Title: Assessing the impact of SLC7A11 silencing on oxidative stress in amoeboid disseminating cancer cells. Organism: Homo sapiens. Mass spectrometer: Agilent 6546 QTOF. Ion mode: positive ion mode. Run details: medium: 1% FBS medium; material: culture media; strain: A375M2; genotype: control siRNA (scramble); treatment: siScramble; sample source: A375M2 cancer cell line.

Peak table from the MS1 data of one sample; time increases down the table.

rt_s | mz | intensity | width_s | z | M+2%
482 | 869.197 | 9.5e3 | 7 | 1 | -
482 | 355.083 | 8.7e3 | 4 | - | -
482 | 1029.265 | 8.6e3 | 4 | - | -
482 | 658.214 | 7.3e3 | 4 | - | -
482 | 908.015 | 7.2e3 | 5 | - | -
482 | 366.121 | 6.7e3 | 4 | - | -
482 | 556.092 | 6.7e3 | 5 | - | -
482 | 198.939 | 6.6e3 | 7 | - | -
482 | 378.126 | 6.5e3 | 16 | - | -
483 | 110.059 | 3.7e4 | 4 | - | -
483 | 262.040 | 3.1e4 | 5 | - | -
483 | 114.090 | 2.6e4 | 4 | - | -
483 | 101.070 | 2.5e4 | 4 | - | -
483 | 490.111 | 2.0e4 | 4 | - | -
483 | 181.096 | 2.0e4 | 4 | - | -
483 | 339.087 | 1.7e4 | 4 | - | -
483 | 141.101 | 1.6e4 | 4 | - | -
483 | 211.386 | 1.5e4 | 4 | - | -
483 | 193.132 | 1.4e4 | 4 | - | -
483 | 115.085 | 1.4e4 | 4 | - | -
483 | 110.095 | 1.4e4 | 4 | - | -
483 | 125.070 | 9.5e3 | 4 | - | -
483 | 907.241 | 8.6e3 | 6 | 1 | -
483 | 562.108 | 7.9e3 | 4 | - | -
483 | 452.134 | 7.8e3 | 5 | - | -
483 | 100.038 | 6.2e3 | 8 | - | -
484 | 474.087 | 3.4e4 | 3 | - | -
484 | 478.153 | 2.7e4 | 8 | 1 | 11
484 | 269.054 | 1.9e4 | 4 | - | -
484 | 170.116 | 1.5e4 | 3 | - | -
484 | 233.057 | 1.1e4 | 7 | - | -
484 | 392.149 | 8.9e3 | 4 | - | -
484 | 197.988 | 6.3e3 | 5 | - | -
485 | 383.189 | 3.9e4 | 5 | 1 | -
485 | 247.072 | 1.6e4 | 22 | - | -
485 | 239.083 | 9.6e3 | 22 | - | -
485 | 199.069 | 9.3e3 | 18 | - | -
485 | 1328.380 | 8.7e3 | 3 | - | -
485 | 377.117 | 7.6e3 | 12 | - | -
485 | 1048.236 | 7.1e3 | 5 | - | -
